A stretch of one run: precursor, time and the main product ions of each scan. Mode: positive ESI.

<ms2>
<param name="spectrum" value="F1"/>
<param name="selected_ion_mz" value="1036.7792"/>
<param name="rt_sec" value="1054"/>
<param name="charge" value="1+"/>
<masses>516.5140 534.5251 552.5353 776.7495</masses>
<heights>3 100 3 12</heights>
</ms2>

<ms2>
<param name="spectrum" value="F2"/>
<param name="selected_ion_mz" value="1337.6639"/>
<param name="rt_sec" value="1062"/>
<masses>129.1024 1219.0643 1238.9203 1249.9034 1319.1459 1330.3849 1332.8513 1334.2981 1335.0277 1335.9493</masses>
<heights>47 43 49 100 55 48 49 48 54 69</heights>
</ms2>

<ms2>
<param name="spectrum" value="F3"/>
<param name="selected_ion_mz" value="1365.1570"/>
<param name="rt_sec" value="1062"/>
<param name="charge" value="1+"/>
<masses>148.0186 227.7697 728.3773 1203.3781 1247.1001 1256.8713 1257.1504 1272.9955 1318.6140 1341.4550</masses>
<heights>25 24 29 61 38 34 28 100 31 27</heights>
</ms2>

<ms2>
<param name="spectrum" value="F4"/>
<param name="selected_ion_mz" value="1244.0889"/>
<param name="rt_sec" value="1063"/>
<masses>428.1530 617.3859 925.0825 957.8693 1094.9537 1198.1575 1210.6119 1223.1140 1241.8759 1244.0862</masses>
<heights>34 41 36 35 83 100 46 46 51 45</heights>
</ms2>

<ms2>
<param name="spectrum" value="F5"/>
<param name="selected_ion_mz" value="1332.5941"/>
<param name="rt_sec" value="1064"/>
<masses>388.1244 428.0666 1063.4821 1240.7456 1265.8322 1317.3099 1325.7621 1330.0134 1330.2262 1331.0802</masses>
<heights>43 39 46 100 73 56 43 51 57 64</heights>
</ms2>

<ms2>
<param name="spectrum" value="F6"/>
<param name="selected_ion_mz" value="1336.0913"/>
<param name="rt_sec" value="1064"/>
<masses>210.1741 254.8727 305.2019 324.7690 631.3267 744.8456 1196.0100 1316.6649 1331.8318 1336.0938</masses>
<heights>42 41 41 48 44 45 40 62 60 100</heights>
</ms2>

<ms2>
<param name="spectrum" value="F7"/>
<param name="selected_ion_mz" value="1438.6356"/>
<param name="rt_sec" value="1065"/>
<masses>129.1023 135.9365 181.8930 187.1589 230.7596 297.7784 565.0457 599.4544 880.5098 1399.3810</masses>
<heights>63 60 62 58 69 78 100 78 91 98</heights>
</ms2>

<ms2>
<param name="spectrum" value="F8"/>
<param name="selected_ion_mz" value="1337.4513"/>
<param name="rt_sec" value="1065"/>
<masses>217.2736 296.3702 304.9420 324.8842 344.9894 347.9014 391.3278 1324.5854 1330.4344 1335.7140</masses>
<heights>51 61 53 54 51 60 60 71 100 74</heights>
</ms2>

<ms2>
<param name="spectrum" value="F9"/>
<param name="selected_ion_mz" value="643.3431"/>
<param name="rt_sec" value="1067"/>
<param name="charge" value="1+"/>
<masses>95.1112 103.1378 110.0712 116.0978 152.9597 207.1235 235.1190 461.6867 546.2900 643.3417</masses>
<heights>5 5 10 4 5 5 14 5 13 100</heights>
</ms2>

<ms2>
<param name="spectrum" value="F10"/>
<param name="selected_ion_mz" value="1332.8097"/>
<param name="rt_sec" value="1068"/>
<masses>268.7174 445.9226 451.7357 740.3693 1161.9476 1170.5757 1279.7189 1316.3645 1328.7998 1331.2930</masses>
<heights>61 66 69 68 79 67 65 93 69 100</heights>
</ms2>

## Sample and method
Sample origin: Bifidobacterium longum
Acquired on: Orbitrap Fusion Lumos
Preparation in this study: Culture extracted with methanol-water (4:1); reverse-phase C18 LC-MS, positive electrospray, Orbitrap Fusion Lumos.
Material: culture
Method: C18 reverse phase, positive ESI, Orbitrap Fusion Lumos
Extract: methanol-water (4:1)
Time: 8 hours
Treatment: GR-7 (bile salt hydrolase inhibitor) with cholic acid and deoxycholic acid
Data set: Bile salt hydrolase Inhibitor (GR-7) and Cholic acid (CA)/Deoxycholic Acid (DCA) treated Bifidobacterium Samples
